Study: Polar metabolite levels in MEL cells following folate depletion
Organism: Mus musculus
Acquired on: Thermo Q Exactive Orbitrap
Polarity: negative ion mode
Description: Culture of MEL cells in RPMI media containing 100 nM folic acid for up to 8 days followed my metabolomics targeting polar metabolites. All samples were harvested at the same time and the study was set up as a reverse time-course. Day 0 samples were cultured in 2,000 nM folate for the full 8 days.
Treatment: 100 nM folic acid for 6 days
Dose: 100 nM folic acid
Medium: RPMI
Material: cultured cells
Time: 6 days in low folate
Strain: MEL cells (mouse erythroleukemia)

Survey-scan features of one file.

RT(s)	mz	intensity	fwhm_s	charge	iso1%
208	276.019	3.3e4	13	-	-
208	141.020	2.4e4	24	-	-
208	267.091	2.3e4	21	-	-
209	183.067	6.1e4	19	-	-
209	260.929	3.7e4	69	-	-
209	146.046	3.5e4	79	-	-
209	100.012	3.2e4	44	-	-
209	275.169	3.0e4	79	-	-
210	244.048	3.1e4	19	-	-
210	342.168	2.9e4	9	-	-
210	141.056	2.4e4	23	-	-
210	137.967	2.3e4	24	-	-
210	142.999	2.3e4	21	-	-
212	145.051	1.6e5	34	-	-
212	117.929	7.4e4	165	-	-
212	169.000	3.7e4	16	-	-
212	220.084	3.0e4	6	-	-
212	297.281	2.7e4	31	-	-
212	208.066	2.5e4	13	-	-
212	238.010	2.4e4	34	-	-
213	255.089	2.5e5	25	1	17
213	133.051	3.4e4	22	-	-
213	125.900	2.9e4	45	-	-
213	148.953	2.7e4	44	-	-
213	135.057	2.5e4	45	-	-
213	241.182	2.4e4	34	-	-
215	128.036	4.0e5	22	-	-
215	98.025	2.8e5	19	-	-
215	112.024	1.9e5	16	-	-
215	310.903	1.1e5	7	-	-
215	201.029	3.0e4	12	-	-
216	113.036	6.1e4	28	-	-
216	143.035	4.5e4	149	-	-
216	112.017	3.1e4	13	-	-
216	87.020	2.6e4	9	-	-
218	249.050	1.8e5	16	-	-
218	281.090	7.6e4	21	-	-
218	213.514	3.1e4	37	-	-
218	289.094	2.7e4	32	-	-
218	109.077	2.6e4	40	-	-
219	290.064	4.9e5	15	1	10
219	263.045	3.1e5	15	1	10
219	138.056	6.2e4	29	-	-
219	289.043	4.5e4	13	-	-
219	401.085	3.4e4	15	-	-
219	239.093	3.4e4	28	-	-
219	169.018	3.3e4	13	-	-
219	231.136	2.8e4	47	-	-
219	297.172	2.3e4	10	-	-
221	137.036	2.3e5	23	-	-
221	150.056	1.3e5	15	-	-
221	191.083	1.3e5	23	-	-
221	144.067	4.2e4	38	-	-
221	184.062	3.9e4	41	-	-
221	203.020	3.8e4	22	-	-
221	265.024	3.4e4	15	-	-
221	200.943	3.3e4	59	-	-
221	111.938	3.1e4	111	-	-
221	204.034	2.9e4	18	-	-
221	323.151	2.6e4	64	-	-
221	293.040	2.5e4	7	-	-
221	154.037	2.4e4	64	-	-
222	311.051	6.5e4	18	-	-
222	77.970	4.2e4	213	-	-
222	237.150	3.1e4	34	-	-
222	132.049	2.8e4	9	-	-
222	170.102	2.7e4	92	-	-
222	108.046	2.5e4	12	-	-
222	207.088	2.5e4	16	-	-
224	115.077	4.0e5	16	1	8
224	159.067	2.8e5	15	-	-
224	370.870	9.5e4	13	-	-
224	314.031	7.1e4	217	-	-
224	125.901	3.6e4	10	-	-
225	190.049	3.3e4	13	-	-
225	213.150	3.2e4	142	-	-
225	328.926	2.5e4	18	-	-
225	128.045	2.4e4	23	-	-
225	845.582	2.2e4	9	-	-
227	177.023	1.2e5	22	-	-
227	213.012	6.7e4	23	-	-
227	239.079	6.6e4	16	-	-
227	244.906	5.9e4	98	-	-
227	129.024	4.3e4	16	-	-
227	349.243	4.2e4	216	-	-
227	111.057	3.0e4	15	-	-
227	227.166	2.6e4	51	-	-
227	342.168	2.4e4	12	-	-
228	232.925	3.1e5	22	-	-
228	122.025	5.9e4	118	-	-
228	127.040	3.5e4	92	-	-
228	277.120	2.7e4	22	-	-
230	166.051	1.5e5	19	1	16
230	173.046	2.6e4	25	-	-
231	172.098	3.3e4	44	-	-
231	303.201	3.3e4	191	-	-
231	261.150	2.3e4	18	-	-
232	133.992	9.3e4	18	-	-
232	192.034	7.3e4	34	-	-
232	162.078	3.1e4	15	-	-
232	213.114	2.6e4	13	-	-
232	150.002	2.2e4	23	-	-
234	223.029	2.7e4	18	-	-
235	115.040	2.4e5	13	-	-
235	94.978	9.7e4	29	-	-
235	125.900	4.1e4	13	-	-
235	191.108	3.2e4	142	-	-
235	281.177	2.9e4	12	-	-
235	132.868	2.7e4	62	-	-
237	185.010	1.3e5	19	-	-
237	187.109	5.3e4	105	-	-
237	151.013	3.1e4	7	-	-
237	267.145	2.6e4	12	-	-
237	199.955	2.3e4	38	-	-
238	133.015	7.2e4	54	-	-
238	168.082	5.3e4	225	-	-
238	129.024	4.0e4	57	-	-
238	201.023	2.9e4	16	-	-
238	139.052	2.3e4	19	-	-
240	204.067	1.0e5	22	-	-
241	126.056	3.4e4	45	-	-
241	129.015	3.4e4	10	-	-
241	164.021	2.8e4	67	-	-
241	261.056	2.4e4	25	-	-
241	141.056	2.2e4	9	-	-
243	258.922	1.2e5	204	-	-
243	153.067	3.3e4	54	-	-
244	155.072	1.0e5	15	-	-
244	167.058	8.2e4	229	-	-
244	257.240	5.2e4	130	-	-
244	272.126	4.5e4	45	-	-
244	156.952	3.2e4	97	-	-
244	394.967	2.6e4	15	-	-
246	96.978	4.7e5	45	-	-
246	115.040	3.7e5	10	-	-
246	245.031	1.4e5	19	-	-
246	132.930	5.1e4	121	-	-
246	145.984	3.2e4	41	-	-
246	136.992	2.6e4	15	-	-
246	132.049	2.3e4	19	-	-
247	249.063	5.9e4	13	-	-
247	276.932	5.6e4	110	-	-
247	134.974	4.8e4	162	-	-
247	197.959	4.4e4	138	-	-
247	275.169	2.9e4	28	-	-
247	82.030	2.6e4	19	-	-
247	159.030	2.5e4	21	-	-
247	263.166	2.3e4	13	-	-
247	308.297	2.2e4	23	-	-
249	132.013	2.8e5	7	-	-
249	220.937	8.1e4	181	-	-
249	262.130	3.9e4	44	-	-
249	254.907	3.4e4	40	-	-
249	297.281	2.3e4	28	-	-
249	137.967	2.3e4	18	-	-
250	179.036	3.9e4	31	-	-
250	116.044	2.6e4	7	-	-
250	314.888	2.5e4	15	-	-
250	187.135	2.4e4	54	-	-
250	310.879	2.3e4	28	-	-
252	462.193	7.2e4	57	-	-
252	150.043	6.1e4	12	-	-
252	212.003	6.0e4	15	-	-
252	212.166	3.4e4	92	-	-
252	257.925	3.3e4	101	-	-
252	234.922	2.5e4	18	-	-
252	95.006	2.5e4	34	-	-
253	320.897	7.1e4	94	-	-
253	259.921	2.7e4	66	-	-
253	215.093	2.7e4	13	-	-
253	102.990	2.5e4	12	-	-
254	206.950	5.1e4	136	-	-
254	256.095	3.8e4	20	-	-
254	159.103	3.2e4	40	-	-
254	353.344	2.8e4	35	-	-
254	143.047	2.5e4	28	-	-
256	75.009	4.7e5	9	-	-
256	179.055	3.6e5	26	-	-
256	114.937	1.4e5	92	-	-
256	219.088	4.6e4	44	-	-
256	94.956	3.7e4	167	-	-
256	213.114	2.6e4	9	-	-
256	200.942	2.5e4	7	-	-
256	141.056	2.3e4	18	-	-
257	217.120	6.1e4	37	-	-
257	196.011	4.6e4	187	-	-
257	99.045	3.4e4	25	-	-
259	220.029	5.0e4	16	-	-
259	85.005	4.8e4	87	-	-
259	316.027	4.5e4	76	-	-
259	265.036	4.1e4	12	-	-
259	273.093	3.5e4	87	-	-
259	258.146	3.4e4	34	-	-
259	297.918	2.5e4	48	-	-
259	148.953	2.3e4	13	-	-
260	201.089	2.2e5	37	-	-
260	103.040	9.1e4	28	-	-
260	95.005	3.6e4	83	-	-
260	81.046	2.7e4	12	-	-
260	186.078	2.5e4	38	-	-
262	128.036	4.7e5	34	-	-
262	232.925	3.3e5	9	-	-
262	134.062	1.4e5	26	-	-
262	195.906	5.6e4	122	-	-
262	138.988	4.9e4	235	-	-
262	272.884	4.8e4	35	-	-
262	397.228	4.1e4	104	-	-
262	129.016	3.5e4	18	-	-
262	225.089	3.3e4	50	-	-
262	200.174	3.2e4	79	-	-
262	309.281	2.9e4	172	-	-
262	185.112	2.8e4	22	-	-
262	280.904	2.5e4	51	-	-
263	189.034	4.6e5	31	-	-
263	136.020	3.5e5	28	-	-
263	240.086	1.8e5	44	1	16
263	310.903	1.4e5	12	-	-
263	155.047	9.8e4	32	-	-
263	219.015	7.6e4	125	-	-
263	220.108	7.0e4	41	-	-
263	292.892	6.1e4	38	-	-
263	129.025	5.4e4	18	-	-
263	306.030	4.6e4	31	-	-
263	218.113	4.2e4	28	-	-
263	141.067	3.8e4	23	-	-
263	191.029	3.8e4	65	-	-
263	341.197	3.3e4	56	-	-
263	220.147	3.2e4	126	-	-
263	261.150	2.9e4	29	-	-
263	381.233	2.4e4	39	-	-
265	103.999	2.5e5	239	-	-
265	200.003	1.2e5	19	-	-
265	153.020	5.7e4	19	-	-
265	262.068	4.4e4	28	-	-
265	139.976	4.1e4	226	-	-
265	78.967	3.8e4	131	-	-
266	198.955	1.5e5	219	-	-
266	197.082	3.0e4	48	-	-
266	275.169	2.9e4	20	-	-
268	94.978	9.8e4	22	-	-
268	218.093	5.1e4	36	-	-
268	191.016	2.6e4	10	-	-
269	322.078	6.3e4	38	-	-
269	176.039	2.6e4	15	-	-
269	220.084	2.4e4	10	-	-
269	191.039	2.2e4	26	-	-
271	154.948	1.3e5	20	-	-
271	296.101	1.1e5	20	-	-
271	173.958	1.1e5	31	-	-
271	370.870	1.1e5	6	-	-
271	194.940	1.0e5	17	-	-
271	233.925	5.7e4	23	-	-
271	221.094	4.3e4	23	-	-
271	146.083	4.2e4	42	-	-
271	395.391	3.2e4	74	-	-
271	215.129	3.1e4	23	-	-
271	104.036	2.3e4	10	-	-
272	96.978	4.5e5	16	-	-
272	277.018	1.8e5	10	-	-
272	210.114	3.1e4	51	-	-
272	252.074	3.1e4	23	-	-
272	235.135	2.2e4	10	-	-
273	134.048	3.5e5	33	1	8
273	279.085	1.8e5	17	-	-
273	257.968	1.1e5	220	-	-
273	177.041	7.9e4	38	-	-
273	360.081	6.3e4	15	-	-
273	92.975	6.1e4	22	-	-
273	192.043	4.4e4	94	-	-
273	145.984	3.5e4	9	-	-
273	178.073	3.2e4	17	-	-
273	176.058	2.7e4	16	-	-
275	168.053	1.9e5	15	-	-
275	144.103	5.4e4	22	-	-
275	320.957	3.6e4	35	-	-
275	178.994	3.6e4	28	-	-
275	192.104	3.1e4	64	-	-
275	844.578	2.9e4	15	-	-
275	129.031	2.8e4	7	-	-
275	307.156	2.5e4	13	-	-
275	254.081	2.4e4	22	-	-
275	328.926	2.4e4	15	-	-
276	243.013	1.4e5	33	-	-
276	358.065	9.4e4	12	-	-
276	129.025	5.2e4	41	-	-
276	99.020	4.4e4	210	-	-
276	185.013	4.0e4	25	-	-
276	219.102	3.3e4	33	-	-
276	256.060	3.3e4	32	-	-
276	390.092	3.2e4	9	-	-
276	107.934	3.1e4	61	-	-
276	289.931	2.4e4	12	-	-
278	182.992	1.0e5	32	-	-
278	250.979	6.7e4	32	-	-
278	191.009	3.7e4	22	-	-
278	266.953	3.2e4	17	-	-
278	253.020	2.9e4	17	-	-
279	152.981	8.9e4	33	-	-
279	395.048	7.5e4	32	-	-
279	164.058	5.8e4	17	-	-
279	139.002	5.1e4	30	-	-
279	515.197	4.8e4	26	-	-
279	501.181	4.0e4	23	-	-
279	74.033	3.4e4	13	-	-
279	159.103	3.3e4	86	-	-
279	143.916	2.4e4	10	-	-
279	112.052	2.2e4	25	-	-
281	71.014	5.0e5	35	-	-
281	149.046	2.7e5	32	-	-
281	210.987	1.4e5	23	-	-
281	392.121	6.3e4	38	-	-
281	186.041	5.5e4	16	-	-
281	129.015	5.3e4	14	-	-
281	213.125	4.3e4	36	-	-
281	314.137	3.5e4	58	-	-
281	198.966	3.1e4	23	-	-
281	325.005	3.1e4	22	-	-
281	433.025	2.8e4	13	-	-
281	227.166	2.3e4	45	-	-
282	135.971	4.4e5	165	-	-
282	232.925	3.9e5	6	-	-
282	288.930	1.4e5	25	-	-
282	310.903	1.4e5	6	-	-
282	411.043	1.1e5	22	-	-
282	370.870	1.1e5	7	-	-
282	147.067	1.1e5	33	-	-
282	287.042	1.0e5	26	-	-
282	381.033	1.0e5	28	-	-
282	125.900	5.1e4	47	-	-
282	455.161	4.0e4	25	-	-
282	243.052	3.2e4	14	-	-
282	421.045	3.0e4	23	-	-
282	265.063	2.9e4	25	-	-
282	193.087	2.7e4	14	-	-
282	177.093	2.4e4	16	-	-
284	110.976	1.5e5	20	-	-
284	244.100	4.7e4	31	-	-
284	443.070	4.4e4	28	-	-
284	184.098	2.9e4	14	-	-
284	136.949	2.8e4	17	-	-
284	275.169	2.8e4	36	-	-
285	389.018	7.2e4	23	-	-
285	141.007	2.7e4	44	-	-
286	301.141	5.4e4	23	-	-
286	300.988	4.4e4	13	-	-
286	160.970	3.7e4	96	-	-
286	235.134	3.1e4	20	-	-
286	339.328	2.9e4	61	-	-
286	140.072	2.8e4	33	-	-
286	281.177	2.8e4	13	-	-
286	213.114	2.7e4	9	-	-
288	381.375	4.3e4	150	-	-
288	175.062	3.5e4	64	-	-
288	327.191	2.8e4	38	-	-
289	281.100	1.3e5	45	-	-
289	223.135	5.3e4	10	-	-
289	295.996	4.2e4	45	-	-
289	119.024	3.0e4	22	-	-
289	280.237	2.8e4	12	-	-
289	226.961	2.4e4	13	-	-
289	313.005	2.3e4	29	-	-
291	115.004	2.2e5	25	-	-
291	147.046	1.6e5	10	-	-
291	214.092	4.9e4	22	-	-
291	216.088	4.7e4	49	-	-
291	311.297	4.5e4	129	-	-
291	171.096	3.4e4	10	-	-
291	198.151	3.2e4	23	-	-
291	164.036	2.8e4	54	-	-
291	145.087	2.7e4	32	-	-
292	244.085	6.7e4	36	-	-
292	129.024	5.9e4	39	-	-
292	204.065	5.4e4	14	-	-
292	215.013	4.8e4	26	-	-
292	316.951	3.3e4	35	-	-
292	174.057	3.0e4	19	-	-
292	261.150	2.3e4	10	-	-
294	156.076	1.5e5	17	-	-
294	306.078	6.5e4	100	-	-
294	140.036	3.9e4	245	-	-
294	227.129	3.7e4	60	-	-
294	213.078	3.4e4	119	-	-
294	201.114	3.1e4	44	-	-
294	165.093	3.0e4	16	-	-
294	148.953	2.8e4	33	-	-
294	338.090	2.3e4	14	-	-
295	165.069	3.9e4	16	-	-
295	95.006	3.7e4	20	-	-
295	179.072	3.3e4	29	-	-
295	145.984	3.1e4	23	-	-
295	102.028	2.9e4	13	-	-
295	180.077	2.9e4	19	-	-
295	104.036	2.8e4	33	-	-
295	139.052	2.6e4	17	-	-
295	212.166	2.5e4	22	-	-
297	130.051	3.4e5	45	-	-
297	114.020	1.8e5	29	-	-
297	148.062	6.5e4	22	-	-
297	190.073	4.9e4	41	-	-
297	176.104	4.9e4	16	-	-
